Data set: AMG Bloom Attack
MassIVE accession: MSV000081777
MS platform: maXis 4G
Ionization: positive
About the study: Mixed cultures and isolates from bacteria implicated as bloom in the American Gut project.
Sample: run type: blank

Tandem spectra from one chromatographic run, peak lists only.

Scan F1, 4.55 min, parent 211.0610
| m/z | rel. int. |
|---|---|
| 211.0602 | 100 |
| 86.0628 | 13 |
| 154.0160 | 10 |
| 138.0739 | 7 |
| 183.0734 | 6 |
| 114.0450 | 5 |
| 98.0188 | 4 |
| 151.0954 | 3 |
| 168.0133 | 2 |
| 201.0351 | 2 |
| 194.0378 | 2 |
| 205.7851 | 2 |
| 173.0250 | 2 |
| 184.0794 | 2 |
| 153.9717 | 2 |
| 152.9985 | 2 |
| 115.0488 | 2 |
| 202.9644 | 1 |
| 155.0917 | 1 |

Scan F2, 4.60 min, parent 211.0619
| m/z | rel. int. |
|---|---|
| 211.0622 | 100 |
| 154.0134 | 13 |
| 86.0628 | 11 |
| 155.0937 | 10 |
| 183.0808 | 9 |
| 114.0477 | 8 |
| 138.0757 | 8 |
| 194.0552 | 5 |
| 85.0741 | 4 |
| 99.0255 | 4 |
| 192.0281 | 4 |
| 176.0074 | 4 |
| 194.0966 | 4 |
| 98.0215 | 4 |
| 137.0539 | 3 |
| 155.0167 | 3 |
| 110.0152 | 3 |
| 165.0338 | 2 |
| 191.9949 | 2 |
| 125.9329 | 2 |
| 170.0472 | 2 |
| 127.0352 | 1 |

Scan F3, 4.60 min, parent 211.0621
| m/z | rel. int. |
|---|---|
| 211.0613 | 100 |
| 86.0623 | 19 |
| 138.0732 | 6 |
| 183.0784 | 6 |
| 98.0203 | 4 |
| 154.0170 | 4 |
| 84.9278 | 3 |
| 194.0391 | 2 |
| 193.0074 | 2 |
| 125.9401 | 2 |
| 120.0293 | 2 |
| 183.8617 | 2 |
| 123.0484 | 2 |
| 138.9902 | 2 |
| 78.0513 | 1 |
| 198.0042 | 1 |
| 208.9876 | 1 |
| 97.9944 | 1 |
| 153.0493 | 1 |
| 155.0201 | 1 |
| 155.0818 | 1 |
| 167.0954 | 1 |

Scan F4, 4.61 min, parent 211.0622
| m/z | rel. int. |
|---|---|
| 211.0611 | 100 |
| 86.0623 | 13 |
| 98.0218 | 10 |
| 183.0755 | 8 |
| 87.0666 | 5 |
| 154.0163 | 3 |
| 133.0003 | 2 |
| 114.0441 | 2 |
| 151.0311 | 2 |
| 183.9328 | 2 |
| 197.0526 | 2 |
| 125.0271 | 1 |
| 166.0770 | 1 |
| 194.0397 | 1 |
| 127.1193 | 1 |
| 180.9977 | 1 |
| 129.8745 | 1 |
| 127.0357 | 1 |
| 141.9225 | 1 |
| 169.9172 | 1 |
| 184.0273 | 1 |
| 186.9877 | 1 |

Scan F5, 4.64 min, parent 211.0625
| m/z | rel. int. |
|---|---|
| 211.0632 | 100 |
| 98.0221 | 15 |
| 86.0624 | 10 |
| 183.0767 | 7 |
| 138.0734 | 6 |
| 154.0165 | 5 |
| 155.0963 | 3 |
| 177.0349 | 3 |
| 168.0745 | 3 |
| 169.0013 | 3 |
| 125.9312 | 3 |
| 139.0775 | 2 |
| 151.8793 | 2 |
| 87.0664 | 2 |
| 128.8553 | 2 |
| 152.0348 | 2 |
| 115.0280 | 2 |
| 115.9551 | 2 |
| 166.0319 | 2 |
| 167.9989 | 2 |
| 167.9630 | 1 |
| 184.8629 | 1 |

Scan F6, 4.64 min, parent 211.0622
| m/z | rel. int. |
|---|---|
| 211.0633 | 100 |
| 86.0622 | 20 |
| 98.0189 | 7 |
| 155.0877 | 5 |
| 183.0767 | 5 |
| 154.0096 | 4 |
| 138.0755 | 3 |
| 126.0817 | 2 |
| 168.0775 | 2 |
| 114.0450 | 2 |
| 125.0158 | 2 |
| 168.0460 | 2 |
| 194.0444 | 2 |
| 127.0415 | 2 |
| 160.9241 | 2 |
| 187.9279 | 2 |
| 182.0323 | 1 |
| 151.9200 | 1 |
| 169.0096 | 1 |
| 156.0777 | 1 |
| 199.9802 | 1 |
| 109.8895 | 1 |

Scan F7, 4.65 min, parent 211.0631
| m/z | rel. int. |
|---|---|
| 211.0637 | 100 |
| 86.0636 | 23 |
| 98.0217 | 12 |
| 154.0147 | 9 |
| 138.0683 | 7 |
| 124.0640 | 6 |
| 194.0134 | 6 |
| 192.8143 | 5 |
| 169.0135 | 5 |
| 168.0058 | 4 |
| 166.0729 | 4 |
| 184.0815 | 4 |
| 87.0635 | 3 |
| 189.9283 | 3 |
| 193.0029 | 3 |
| 190.9450 | 3 |
| 155.0201 | 3 |
| 165.0334 | 3 |
| 193.0568 | 3 |
| 187.9234 | 3 |
| 129.9304 | 2 |
| 183.0822 | 2 |

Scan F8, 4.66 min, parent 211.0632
| m/z | rel. int. |
|---|---|
| 211.0635 | 100 |
| 86.0622 | 10 |
| 138.0754 | 8 |
| 114.0456 | 7 |
| 183.0790 | 6 |
| 98.0201 | 5 |
| 187.9028 | 4 |
| 169.9921 | 4 |
| 192.0906 | 3 |
| 115.9590 | 3 |
| 150.0665 | 3 |
| 111.0729 | 3 |
| 155.0920 | 3 |
| 97.9512 | 2 |
| 110.0234 | 2 |
| 153.0001 | 2 |
| 192.0249 | 2 |

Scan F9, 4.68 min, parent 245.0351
| m/z | rel. int. |
|---|---|
| 245.0349 | 100 |
| 124.0382 | 52 |
| 120.0338 | 45 |
| 172.0458 | 19 |
| 110.9401 | 16 |
| 162.0178 | 16 |
| 185.0434 | 14 |
| 219.0713 | 14 |
| 166.9164 | 14 |
| 179.9131 | 14 |
| 210.7763 | 12 |
| 98.0223 | 11 |
| 168.9188 | 11 |
| 184.9981 | 11 |
| 154.0118 | 10 |
| 227.8472 | 10 |
| 203.9371 | 10 |
| 176.9502 | 10 |
| 161.9257 | 9 |
| 97.9467 | 9 |
| 151.9256 | 8 |
| 86.0644 | 8 |

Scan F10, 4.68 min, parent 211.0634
| m/z | rel. int. |
|---|---|
| 211.0644 | 100 |
| 86.0632 | 13 |
| 183.0770 | 9 |
| 140.0960 | 5 |
| 154.0115 | 5 |
| 155.0180 | 5 |
| 98.0245 | 4 |
| 81.9969 | 4 |
| 115.0491 | 4 |
| 99.0180 | 4 |
| 152.9314 | 4 |
| 138.0768 | 3 |
| 127.0365 | 3 |
| 113.0617 | 3 |
| 194.0587 | 3 |
| 190.8561 | 3 |
| 94.0283 | 3 |
| 88.9184 | 3 |
| 114.0479 | 3 |
| 153.0001 | 3 |
| 150.9896 | 2 |
| 164.0061 | 2 |

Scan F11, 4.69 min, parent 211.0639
| m/z | rel. int. |
|---|---|
| 211.0632 | 100 |
| 86.0635 | 14 |
| 183.0760 | 5 |
| 98.0223 | 4 |
| 125.0208 | 3 |
| 109.0325 | 3 |
| 99.0258 | 3 |
| 129.9307 | 2 |
| 188.9978 | 2 |
| 153.0076 | 2 |
| 138.0771 | 2 |
| 155.0216 | 2 |
| 155.0943 | 2 |
| 99.0514 | 2 |
| 154.0384 | 2 |
| 164.0452 | 2 |
| 154.0190 | 2 |
| 168.0104 | 2 |
| 114.0492 | 2 |
| 127.0387 | 2 |
| 137.0183 | 1 |
| 208.7779 | 1 |

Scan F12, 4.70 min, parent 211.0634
| m/z | rel. int. |
|---|---|
| 211.0641 | 100 |
| 86.0636 | 27 |
| 154.0145 | 6 |
| 183.0823 | 6 |
| 98.0225 | 5 |
| 184.0807 | 3 |
| 137.0043 | 2 |
| 141.0025 | 2 |
| 109.0593 | 2 |
| 185.0913 | 2 |
| 150.0767 | 2 |
| 99.0249 | 2 |
| 147.0159 | 2 |
| 167.0939 | 2 |
| 98.0102 | 2 |
| 163.9729 | 2 |
| 114.0513 | 1 |
| 194.0332 | 1 |
| 139.0764 | 1 |
| 134.9066 | 1 |

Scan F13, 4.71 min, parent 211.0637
| m/z | rel. int. |
|---|---|
| 211.0648 | 100 |
| 86.0632 | 24 |
| 154.0124 | 17 |
| 98.0179 | 9 |
| 155.0961 | 8 |
| 138.0751 | 6 |
| 183.0766 | 4 |
| 177.9097 | 3 |
| 152.0600 | 3 |
| 192.0497 | 3 |
| 84.0430 | 3 |
| 114.0550 | 3 |
| 185.1091 | 3 |
| 168.0073 | 2 |
| 169.8846 | 2 |

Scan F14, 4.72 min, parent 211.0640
| m/z | rel. int. |
|---|---|
| 211.0632 | 100 |
| 86.0636 | 21 |
| 98.0219 | 6 |
| 173.0335 | 4 |
| 154.0166 | 3 |
| 114.0435 | 3 |
| 183.0811 | 3 |
| 114.0569 | 3 |
| 138.0746 | 3 |
| 135.0267 | 3 |
| 127.0611 | 2 |
| 166.0560 | 2 |
| 185.0958 | 2 |
| 194.0399 | 2 |
| 109.0512 | 2 |
| 184.0139 | 2 |
| 169.9107 | 2 |
| 137.0175 | 1 |
| 87.0659 | 1 |
| 167.0877 | 1 |
| 99.0234 | 1 |
| 193.0658 | 1 |

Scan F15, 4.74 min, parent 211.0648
| m/z | rel. int. |
|---|---|
| 211.0653 | 100 |
| 86.0632 | 14 |
| 183.0808 | 10 |
| 98.0242 | 7 |
| 114.0488 | 6 |
| 87.0650 | 5 |
| 138.0764 | 5 |
| 155.0960 | 4 |
| 142.9529 | 4 |
| 141.9716 | 3 |
| 193.1324 | 3 |
| 140.0934 | 3 |
| 186.9952 | 2 |
| 154.0004 | 2 |
| 84.9273 | 2 |
| 153.0022 | 2 |
| 86.0472 | 2 |
| 160.9988 | 2 |
| 135.9538 | 2 |
| 150.0684 | 2 |
| 156.0112 | 2 |
| 183.0437 | 2 |

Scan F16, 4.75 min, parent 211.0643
| m/z | rel. int. |
|---|---|
| 211.0662 | 100 |
| 155.1011 | 16 |
| 154.0151 | 15 |
| 98.0226 | 14 |
| 86.0641 | 14 |
| 183.0742 | 12 |
| 114.0494 | 11 |
| 86.0460 | 6 |
| 148.0410 | 6 |
| 125.9368 | 6 |
| 110.0311 | 5 |
| 181.9776 | 5 |
| 84.9261 | 5 |
| 165.9946 | 5 |
| 179.9928 | 4 |
| 155.0178 | 4 |
| 138.0795 | 4 |
| 152.0120 | 4 |
| 156.8824 | 4 |
| 194.0511 | 4 |
| 115.0406 | 4 |
| 168.0779 | 4 |

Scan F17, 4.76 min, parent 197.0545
| m/z | rel. int. |
|---|---|
| 197.0543 | 100 |
| 169.0669 | 14 |
| 154.0164 | 13 |
| 124.0658 | 7 |
| 181.0105 | 4 |
| 125.9139 | 4 |
| 171.0472 | 4 |
| 109.9763 | 3 |
| 136.8742 | 3 |
| 155.0163 | 3 |
| 170.0759 | 3 |
| 151.0690 | 3 |
| 173.9160 | 3 |
| 124.9224 | 3 |
| 137.0210 | 3 |
| 98.0216 | 3 |
| 151.0093 | 3 |
| 169.0438 | 3 |
| 100.0401 | 3 |
| 110.0279 | 2 |
| 111.9628 | 2 |
| 143.9214 | 2 |

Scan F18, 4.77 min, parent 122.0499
| m/z | rel. int. |
|---|---|
| 105.0310 | 100 |
| 122.0507 | 22 |
| 80.0196 | 4 |
| 77.0149 | 3 |
| 79.0246 | 2 |
| 113.9210 | 2 |

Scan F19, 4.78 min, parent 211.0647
| m/z | rel. int. |
|---|---|
| 211.0648 | 100 |
| 86.0632 | 15 |
| 154.0166 | 12 |
| 168.0150 | 6 |
| 98.0228 | 5 |
| 114.0432 | 5 |
| 183.0608 | 5 |
| 155.0984 | 4 |
| 161.0115 | 4 |
| 162.0498 | 3 |
| 205.9470 | 3 |
| 126.0290 | 3 |
| 184.0811 | 3 |
| 183.8463 | 3 |
| 115.0537 | 2 |
| 138.0383 | 2 |
| 192.0401 | 2 |
| 192.8399 | 2 |

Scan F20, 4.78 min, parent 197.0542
| m/z | rel. int. |
|---|---|
| 197.0549 | 100 |
| 169.0692 | 20 |
| 154.0156 | 10 |
| 98.0199 | 8 |
| 152.0496 | 7 |
| 113.9957 | 4 |
| 194.0186 | 4 |
| 136.8809 | 4 |
| 151.0296 | 4 |
| 172.9136 | 4 |
| 118.8981 | 4 |
| 150.0370 | 3 |
| 141.0734 | 3 |
| 111.0421 | 3 |
| 133.9657 | 3 |
| 151.9177 | 3 |
| 190.9143 | 3 |
| 170.0730 | 3 |
| 154.0787 | 3 |
| 181.0270 | 3 |
| 192.9651 | 3 |
| 105.0128 | 2 |

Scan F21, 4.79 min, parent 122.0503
| m/z | rel. int. |
|---|---|
| 105.0293 | 100 |
| 122.0510 | 20 |
| 106.0340 | 7 |
| 79.0281 | 6 |
| 98.9857 | 5 |
| 98.1033 | 4 |
| 80.9425 | 4 |

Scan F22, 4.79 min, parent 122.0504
| m/z | rel. int. |
|---|---|
| 105.0300 | 100 |
| 122.0522 | 22 |
| 106.0354 | 4 |

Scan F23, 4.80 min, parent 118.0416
| m/z | rel. int. |
|---|---|
| 118.0406 | 100 |
| 94.9068 | 4 |

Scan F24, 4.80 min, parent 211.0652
| m/z | rel. int. |
|---|---|
| 211.0663 | 100 |
| 183.0841 | 20 |
| 86.0579 | 11 |
| 154.0154 | 9 |
| 111.0156 | 5 |
| 153.9951 | 5 |
| 167.0870 | 4 |
| 126.0386 | 4 |
| 194.0486 | 4 |
| 209.0579 | 3 |
| 203.0875 | 3 |
| 98.0246 | 3 |
| 153.0099 | 3 |
| 183.0422 | 3 |
| 155.0243 | 2 |
| 170.1253 | 2 |
| 171.9410 | 2 |
| 168.0195 | 2 |

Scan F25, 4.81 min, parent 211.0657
| m/z | rel. int. |
|---|---|
| 211.0646 | 100 |
| 86.0628 | 12 |
| 138.0739 | 8 |
| 98.0202 | 8 |
| 183.0835 | 8 |
| 155.0253 | 5 |
| 154.0176 | 4 |
| 184.0882 | 4 |
| 113.0321 | 3 |
| 170.0118 | 3 |
| 137.0152 | 3 |
| 127.0828 | 3 |
| 171.0420 | 3 |
| 110.0207 | 3 |
| 174.9770 | 3 |
| 140.0832 | 3 |
| 168.0046 | 3 |
| 114.0508 | 3 |
| 200.8549 | 3 |
| 128.0371 | 2 |
| 105.0352 | 2 |
| 154.8758 | 2 |

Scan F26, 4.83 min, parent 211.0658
| m/z | rel. int. |
|---|---|
| 211.0664 | 100 |
| 86.0640 | 22 |
| 98.0251 | 9 |
| 138.0737 | 5 |
| 183.0848 | 4 |
| 154.0141 | 3 |
| 87.0630 | 3 |
| 167.0981 | 3 |
| 169.9231 | 2 |
| 153.0044 | 2 |
| 200.0317 | 2 |
| 139.0540 | 2 |
| 166.0544 | 2 |
| 168.8922 | 2 |
| 169.0386 | 2 |
| 124.0248 | 2 |
| 167.8842 | 2 |
| 150.0101 | 2 |
| 167.0606 | 2 |
| 114.0349 | 2 |
| 184.0912 | 2 |
| 98.9388 | 2 |

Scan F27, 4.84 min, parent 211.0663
| m/z | rel. int. |
|---|---|
| 211.0660 | 100 |
| 86.0640 | 25 |
| 98.0218 | 15 |
| 183.0798 | 15 |
| 127.0416 | 7 |
| 154.0148 | 6 |
| 198.0242 | 6 |
| 92.9973 | 6 |
| 135.9904 | 6 |
| 111.9849 | 5 |
| 169.0157 | 5 |
| 86.0960 | 5 |
| 114.0131 | 4 |
| 114.0484 | 4 |
| 122.0386 | 4 |
| 168.0746 | 4 |
| 209.0542 | 4 |
| 200.8494 | 4 |
| 152.8490 | 4 |
| 165.0135 | 4 |
| 150.9380 | 3 |
| 166.0616 | 3 |

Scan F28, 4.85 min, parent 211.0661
| m/z | rel. int. |
|---|---|
| 211.0652 | 100 |
| 98.0262 | 12 |
| 86.0635 | 8 |
| 114.0494 | 8 |
| 183.0836 | 7 |
| 154.0148 | 6 |
| 168.0107 | 5 |
| 126.0253 | 4 |
| 197.0528 | 4 |
| 95.0534 | 4 |
| 133.9577 | 4 |
| 109.0371 | 3 |
| 97.0291 | 3 |
| 130.0074 | 3 |
| 135.9627 | 3 |
| 171.9224 | 3 |
| 84.0113 | 3 |
| 155.0166 | 3 |
| 147.9058 | 2 |
| 153.0067 | 2 |
| 99.0809 | 2 |
| 138.0753 | 2 |

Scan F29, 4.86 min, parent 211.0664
| m/z | rel. int. |
|---|---|
| 211.0658 | 100 |
| 86.0642 | 17 |
| 87.0670 | 14 |
| 98.0242 | 10 |
| 138.0804 | 8 |
| 154.0152 | 6 |
| 166.0607 | 4 |
| 80.9178 | 4 |
| 83.0577 | 3 |
| 156.1017 | 3 |
| 120.0415 | 3 |
| 165.0739 | 3 |
| 168.0130 | 3 |
| 183.0522 | 3 |
| 129.0040 | 3 |
| 183.0843 | 3 |
| 117.9052 | 2 |

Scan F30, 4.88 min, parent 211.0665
| m/z | rel. int. |
|---|---|
| 211.0659 | 100 |
| 183.0822 | 16 |
| 86.0642 | 12 |
| 154.0154 | 10 |
| 138.0769 | 8 |
| 184.0830 | 5 |
| 143.0677 | 5 |
| 98.0230 | 4 |
| 125.9958 | 4 |
| 165.9907 | 4 |
| 140.0902 | 3 |
| 153.0084 | 3 |
| 92.8865 | 3 |
| 115.0507 | 3 |
| 139.0788 | 3 |
| 127.0382 | 2 |
| 166.0654 | 2 |
| 130.9129 | 2 |

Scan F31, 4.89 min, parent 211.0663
| m/z | rel. int. |
|---|---|
| 211.0671 | 100 |
| 86.0638 | 19 |
| 154.0192 | 18 |
| 138.0750 | 14 |
| 183.0836 | 12 |
| 169.0334 | 8 |
| 168.0145 | 8 |
| 98.0228 | 7 |
| 155.0774 | 6 |
| 165.9486 | 5 |
| 97.0302 | 5 |
| 155.0940 | 4 |
| 125.9447 | 4 |
| 150.0169 | 4 |
| 156.1171 | 4 |
| 170.9201 | 4 |
| 187.0047 | 4 |
| 184.0813 | 3 |
| 114.0485 | 3 |
| 169.0752 | 3 |
| 112.0480 | 2 |
| 127.9973 | 2 |

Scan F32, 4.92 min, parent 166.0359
| m/z | rel. int. |
|---|---|
| 124.0410 | 100 |
| 166.0332 | 41 |
| 125.0253 | 18 |
| 139.0699 | 18 |
| 143.9424 | 17 |
| 84.9301 | 17 |
| 120.0371 | 14 |
| 137.0599 | 14 |
| 147.0384 | 13 |
| 148.0289 | 11 |
| 139.0365 | 10 |
| 125.9423 | 8 |
| 149.0498 | 8 |
| 138.0293 | 6 |

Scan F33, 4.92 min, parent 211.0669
| m/z | rel. int. |
|---|---|
| 211.0674 | 100 |
| 86.0644 | 20 |
| 98.0230 | 17 |
| 154.0164 | 12 |
| 183.0864 | 11 |
| 138.0761 | 8 |
| 115.9628 | 4 |
| 127.0409 | 4 |
| 139.0785 | 4 |
| 114.0485 | 4 |
| 194.0454 | 4 |
| 84.9289 | 3 |
| 155.9985 | 3 |
| 112.0335 | 3 |
| 149.8900 | 3 |
| 87.0687 | 3 |
| 166.0818 | 3 |
| 136.0513 | 3 |
| 136.8848 | 3 |
| 125.0630 | 3 |
| 151.0331 | 2 |
| 153.0107 | 2 |

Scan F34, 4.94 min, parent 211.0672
| m/z | rel. int. |
|---|---|
| 211.0685 | 100 |
| 86.0639 | 14 |
| 183.0829 | 13 |
| 98.0213 | 11 |
| 114.0499 | 8 |
| 192.0406 | 4 |
| 154.0166 | 4 |
| 166.0267 | 4 |
| 87.0670 | 4 |
| 156.0160 | 4 |
| 113.0251 | 3 |
| 138.0742 | 3 |
| 131.8852 | 2 |
| 183.0174 | 2 |
| 185.0829 | 2 |
| 161.9510 | 2 |
| 140.1030 | 2 |

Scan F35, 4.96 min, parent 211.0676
| m/z | rel. int. |
|---|---|
| 211.0681 | 100 |
| 98.0225 | 14 |
| 114.0482 | 6 |
| 97.0694 | 5 |
| 125.0290 | 5 |
| 107.0438 | 5 |
| 149.0532 | 5 |
| 86.0672 | 4 |
| 105.0245 | 4 |
| 155.0220 | 4 |
| 192.0266 | 4 |
| 154.0170 | 4 |
| 138.0831 | 4 |
| 92.0236 | 3 |
| 111.0777 | 3 |
| 184.0815 | 3 |
| 167.0962 | 3 |
| 183.0659 | 2 |
| 193.0054 | 2 |

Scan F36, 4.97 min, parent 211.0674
| m/z | rel. int. |
|---|---|
| 211.0673 | 100 |
| 86.0663 | 16 |
| 138.0774 | 7 |
| 183.0856 | 6 |
| 98.0244 | 5 |
| 184.0907 | 3 |
| 155.0941 | 3 |
| 93.0351 | 3 |
| 114.0504 | 3 |
| 154.0106 | 2 |
| 117.0448 | 2 |
| 166.0607 | 2 |
| 152.0008 | 2 |
| 168.0063 | 2 |
| 153.0135 | 2 |
| 170.8944 | 2 |
| 127.0434 | 2 |
| 111.0155 | 2 |
| 141.0332 | 2 |
| 191.9778 | 2 |
| 124.0083 | 2 |
| 149.0066 | 2 |

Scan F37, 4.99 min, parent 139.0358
| m/z | rel. int. |
|---|---|
| 139.0361 | 100 |
| 121.0296 | 17 |
| 124.9892 | 9 |
| 121.0094 | 8 |
| 87.9098 | 6 |
| 95.0112 | 6 |

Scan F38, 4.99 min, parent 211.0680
| m/z | rel. int. |
|---|---|
| 211.0691 | 100 |
| 138.0787 | 20 |
| 86.0653 | 14 |
| 154.0189 | 13 |
| 98.0212 | 10 |
| 153.0101 | 10 |
| 168.0340 | 7 |
| 168.9941 | 7 |
| 131.0146 | 6 |
| 183.0795 | 6 |
| 155.0990 | 6 |
| 84.9322 | 5 |
| 166.0638 | 4 |
| 87.0673 | 4 |

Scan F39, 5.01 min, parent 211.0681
| m/z | rel. int. |
|---|---|
| 211.0666 | 100 |
| 86.0656 | 23 |
| 98.0238 | 18 |
| 138.0764 | 11 |
| 154.0129 | 10 |
| 183.0794 | 8 |
| 138.9449 | 6 |
| 99.9957 | 5 |
| 153.0056 | 5 |
| 185.0948 | 4 |
| 194.0376 | 4 |
| 168.0159 | 3 |
| 186.8976 | 3 |
| 96.0465 | 3 |
| 114.0390 | 3 |
| 155.0976 | 3 |

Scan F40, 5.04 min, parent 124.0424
| m/z | rel. int. |
|---|---|
| 124.0428 | 100 |
| 106.0349 | 19 |
| 74.9140 | 5 |
| 102.9334 | 4 |
| 84.9274 | 4 |
| 107.0290 | 4 |
| 105.0302 | 2 |

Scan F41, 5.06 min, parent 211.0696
| m/z | rel. int. |
|---|---|
| 211.0701 | 100 |
| 154.0177 | 24 |
| 155.1016 | 13 |
| 167.0976 | 10 |
| 169.8907 | 6 |
| 86.0635 | 6 |
| 138.0834 | 6 |
| 183.0871 | 5 |
| 98.0286 | 5 |
| 168.0576 | 5 |
| 114.0510 | 4 |
| 140.0978 | 4 |
| 151.0909 | 4 |
| 166.0870 | 4 |
| 155.0615 | 4 |
| 182.0485 | 4 |
| 86.0412 | 4 |
| 181.0101 | 4 |
| 185.0971 | 4 |
| 169.0147 | 3 |
| 156.9929 | 2 |

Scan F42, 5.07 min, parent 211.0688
| m/z | rel. int. |
|---|---|
| 211.0708 | 100 |
| 98.0247 | 34 |
| 183.0824 | 16 |
| 86.0660 | 9 |
| 154.0176 | 8 |
| 98.9351 | 6 |
| 153.0111 | 6 |
| 126.0514 | 5 |
| 175.0356 | 5 |
| 99.0305 | 5 |
| 137.0237 | 4 |
| 155.0986 | 4 |
| 166.0667 | 4 |
| 209.2171 | 4 |
| 131.0388 | 4 |
| 138.0749 | 3 |
| 161.9141 | 2 |

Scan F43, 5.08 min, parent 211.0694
| m/z | rel. int. |
|---|---|
| 211.0701 | 100 |
| 86.0653 | 43 |
| 98.0245 | 12 |
| 138.0755 | 11 |
| 154.0188 | 11 |
| 183.0853 | 8 |
| 153.0116 | 7 |
| 114.0518 | 6 |
| 151.0948 | 6 |
| 85.0359 | 6 |
| 109.0013 | 6 |
| 165.0219 | 6 |
| 112.9933 | 5 |
| 94.9089 | 5 |
| 195.0500 | 5 |
| 109.9705 | 5 |
| 185.1025 | 5 |
| 87.0683 | 4 |
| 155.0286 | 4 |
| 166.9250 | 4 |
| 206.9430 | 4 |
| 205.8603 | 4 |

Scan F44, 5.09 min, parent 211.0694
| m/z | rel. int. |
|---|---|
| 211.0693 | 100 |
| 86.0651 | 27 |
| 98.0233 | 14 |
| 154.0189 | 13 |
| 168.0135 | 11 |
| 155.0965 | 10 |
| 183.0850 | 9 |
| 84.9348 | 6 |
| 126.0834 | 6 |
| 141.0223 | 5 |
| 138.0798 | 5 |
| 136.8884 | 5 |
| 154.9256 | 5 |
| 156.0148 | 5 |
| 114.0552 | 4 |
| 151.8797 | 4 |
| 112.0456 | 4 |
| 108.0400 | 4 |
| 109.8805 | 4 |
| 146.9941 | 3 |
| 190.8980 | 3 |
| 206.8577 | 3 |

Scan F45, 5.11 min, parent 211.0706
| m/z | rel. int. |
|---|---|
| 211.0693 | 100 |
| 86.0674 | 15 |
| 183.0797 | 10 |
| 98.0229 | 8 |
| 155.1028 | 5 |
| 138.0807 | 4 |
| 180.9731 | 3 |
| 154.0142 | 2 |
| 196.9732 | 2 |
| 126.0222 | 2 |
| 167.0976 | 2 |
| 171.0533 | 2 |
| 87.0724 | 2 |
| 151.0622 | 2 |
| 168.9934 | 2 |
| 192.0913 | 2 |
| 192.9806 | 2 |
| 140.0933 | 2 |
| 165.9422 | 1 |
| 184.0876 | 1 |
| 80.0785 | 1 |
| 125.9432 | 1 |

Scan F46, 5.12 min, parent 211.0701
| m/z | rel. int. |
|---|---|
| 211.0700 | 100 |
| 154.0190 | 16 |
| 86.0656 | 8 |
| 98.0252 | 6 |
| 165.0794 | 5 |
| 209.0528 | 3 |
| 153.9458 | 3 |
| 167.0232 | 3 |
| 183.0866 | 3 |
| 167.0891 | 2 |
| 150.0675 | 2 |
| 188.9002 | 2 |
| 133.9607 | 1 |

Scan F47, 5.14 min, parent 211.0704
| m/z | rel. int. |
|---|---|
| 211.0708 | 100 |
| 86.0674 | 13 |
| 183.0849 | 10 |
| 98.0175 | 9 |
| 154.0207 | 8 |
| 86.0502 | 6 |
| 124.9413 | 6 |
| 115.0546 | 5 |
| 95.0388 | 5 |
| 127.8877 | 4 |
| 141.0534 | 4 |
| 87.0683 | 4 |
| 192.0332 | 4 |
| 153.0187 | 4 |
| 84.0511 | 4 |
| 182.8985 | 3 |
| 114.0484 | 3 |
| 130.0544 | 3 |
| 183.0598 | 3 |
| 138.0687 | 2 |

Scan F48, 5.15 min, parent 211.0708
| m/z | rel. int. |
|---|---|
| 211.0698 | 100 |
| 154.0170 | 19 |
| 86.0641 | 17 |
| 153.0087 | 9 |
| 168.0273 | 6 |
| 155.0959 | 5 |
| 138.0797 | 4 |
| 169.0194 | 4 |
| 125.0336 | 3 |
| 176.9456 | 3 |
| 111.9657 | 3 |
| 195.8820 | 2 |
| 183.0819 | 2 |

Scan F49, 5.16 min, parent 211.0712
| m/z | rel. int. |
|---|---|
| 211.0716 | 100 |
| 86.0665 | 17 |
| 98.0272 | 14 |
| 114.0507 | 11 |
| 138.0815 | 7 |
| 87.0664 | 7 |
| 183.0763 | 6 |
| 155.0297 | 5 |
| 126.0303 | 4 |
| 98.0107 | 4 |
| 125.0209 | 3 |
| 153.0137 | 3 |
| 156.0639 | 3 |
| 140.0991 | 3 |
| 173.0170 | 3 |
| 209.0518 | 3 |
| 194.0239 | 3 |
| 137.0141 | 3 |
| 207.0109 | 2 |

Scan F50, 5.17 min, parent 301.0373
| m/z | rel. int. |
|---|---|
| 301.0374 | 100 |
| 257.0765 | 11 |
| 139.0212 | 10 |
| 299.0690 | 9 |
| 84.9299 | 8 |
| 115.0061 | 8 |
| 246.0014 | 8 |
| 258.9777 | 8 |
| 259.0675 | 8 |
| 272.8123 | 8 |
| 293.0515 | 8 |
| 280.8044 | 7 |
| 80.9212 | 7 |
| 244.9712 | 7 |
| 169.9207 | 6 |
| 230.9736 | 6 |
| 241.0182 | 6 |
| 264.9492 | 6 |
| 182.9337 | 6 |
| 284.3494 | 6 |

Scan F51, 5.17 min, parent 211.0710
| m/z | rel. int. |
|---|---|
| 211.0705 | 100 |
| 98.0252 | 14 |
| 183.0893 | 14 |
| 86.0672 | 10 |
| 187.8937 | 5 |
| 87.0632 | 5 |
| 153.0279 | 5 |
| 154.0183 | 3 |
| 138.0588 | 3 |
| 114.0505 | 3 |
| 127.0445 | 3 |
| 162.9409 | 3 |
| 195.0501 | 3 |
| 152.8850 | 3 |
| 185.0056 | 2 |

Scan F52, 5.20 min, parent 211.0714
| m/z | rel. int. |
|---|---|
| 211.0711 | 100 |
| 183.0847 | 18 |
| 86.0652 | 12 |
| 98.0294 | 7 |
| 138.0751 | 6 |
| 98.0441 | 6 |
| 154.0193 | 6 |
| 153.0037 | 5 |
| 114.0599 | 5 |
| 150.0129 | 3 |
| 142.9521 | 3 |
| 165.0408 | 3 |
| 97.9549 | 2 |
| 188.8586 | 2 |

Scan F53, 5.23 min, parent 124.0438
| m/z | rel. int. |
|---|---|
| 124.0434 | 100 |
| 106.0352 | 18 |
| 84.0089 | 5 |
| 83.0298 | 5 |
| 84.0260 | 4 |

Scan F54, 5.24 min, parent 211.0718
| m/z | rel. int. |
|---|---|
| 211.0728 | 100 |
| 154.0184 | 15 |
| 138.0822 | 13 |
| 155.1002 | 11 |
| 183.0907 | 11 |
| 179.0552 | 7 |
| 98.0268 | 7 |
| 125.0241 | 7 |
| 161.9472 | 7 |
| 184.0891 | 7 |
| 136.8802 | 6 |
| 151.9283 | 5 |
| 137.0526 | 3 |

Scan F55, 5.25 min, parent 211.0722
| m/z | rel. int. |
|---|---|
| 211.0720 | 100 |
| 86.0662 | 43 |
| 98.0236 | 19 |
| 115.0550 | 9 |
| 168.9298 | 9 |
| 129.9383 | 6 |
| 93.0384 | 6 |
| 166.0751 | 5 |
| 114.0519 | 5 |
| 153.1211 | 5 |
| 169.9352 | 5 |
| 131.8849 | 4 |
| 155.0142 | 4 |
| 85.0064 | 4 |
| 188.9023 | 3 |
| 194.0227 | 3 |
| 150.9578 | 2 |

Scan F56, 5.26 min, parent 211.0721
| m/z | rel. int. |
|---|---|
| 211.0729 | 100 |
| 98.0292 | 20 |
| 154.0226 | 19 |
| 86.0693 | 16 |
| 114.0496 | 12 |
| 173.0434 | 10 |
| 155.0974 | 9 |
| 138.0106 | 8 |
| 185.1047 | 8 |
| 209.0565 | 8 |
| 183.0856 | 7 |
| 86.0218 | 6 |
| 194.0531 | 6 |
| 178.8436 | 6 |
| 170.0170 | 5 |
| 152.0063 | 5 |
| 139.0766 | 5 |
| 127.0430 | 4 |
| 150.0146 | 4 |
| 123.0500 | 4 |
| 198.9317 | 4 |
| 143.9498 | 4 |

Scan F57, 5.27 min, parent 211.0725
| m/z | rel. int. |
|---|---|
| 211.0729 | 100 |
| 86.0671 | 15 |
| 154.0208 | 10 |
| 183.0849 | 6 |
| 114.0530 | 5 |
| 138.0780 | 4 |
| 186.9326 | 4 |
| 138.0422 | 3 |
| 127.0557 | 3 |
| 186.9021 | 3 |
| 156.1047 | 3 |
| 152.9950 | 2 |
| 154.8927 | 2 |
| 172.8956 | 2 |
| 195.0628 | 2 |
| 207.9730 | 2 |
| 100.0404 | 2 |
| 166.0331 | 2 |
| 184.0777 | 2 |
| 168.0184 | 2 |
| 189.9070 | 1 |
| 94.0341 | 1 |

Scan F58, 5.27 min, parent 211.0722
| m/z | rel. int. |
|---|---|
| 211.0729 | 100 |
| 86.0669 | 28 |
| 183.0891 | 9 |
| 98.0258 | 6 |
| 114.0527 | 4 |
| 154.0226 | 4 |
| 133.9160 | 3 |
| 155.9253 | 3 |
| 87.0738 | 3 |
| 138.0766 | 3 |
| 150.0153 | 2 |
| 142.0180 | 2 |
| 194.0556 | 2 |
| 123.8844 | 2 |
| 166.0435 | 2 |
| 143.9490 | 2 |
| 155.1032 | 2 |
| 167.1005 | 2 |
| 126.0840 | 2 |
| 115.0529 | 1 |
| 140.0916 | 1 |

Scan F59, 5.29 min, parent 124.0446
| m/z | rel. int. |
|---|---|
| 124.0443 | 100 |
| 106.0398 | 5 |
| 113.9817 | 4 |
| 104.0248 | 3 |
| 105.0312 | 2 |
| 115.9232 | 2 |

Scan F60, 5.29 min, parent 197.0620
| m/z | rel. int. |
|---|---|
| 197.0602 | 100 |
| 98.0279 | 18 |
| 169.0681 | 13 |
| 155.0277 | 7 |
| 172.8913 | 6 |
| 180.0290 | 5 |
| 152.0592 | 5 |
| 174.9388 | 5 |
| 195.0485 | 5 |
| 100.0435 | 4 |
| 153.0499 | 4 |
| 123.0490 | 4 |
| 124.0670 | 4 |
| 160.0190 | 4 |
| 153.9999 | 4 |
| 180.0497 | 4 |
| 154.0204 | 4 |
| 97.9902 | 3 |
| 126.9226 | 3 |
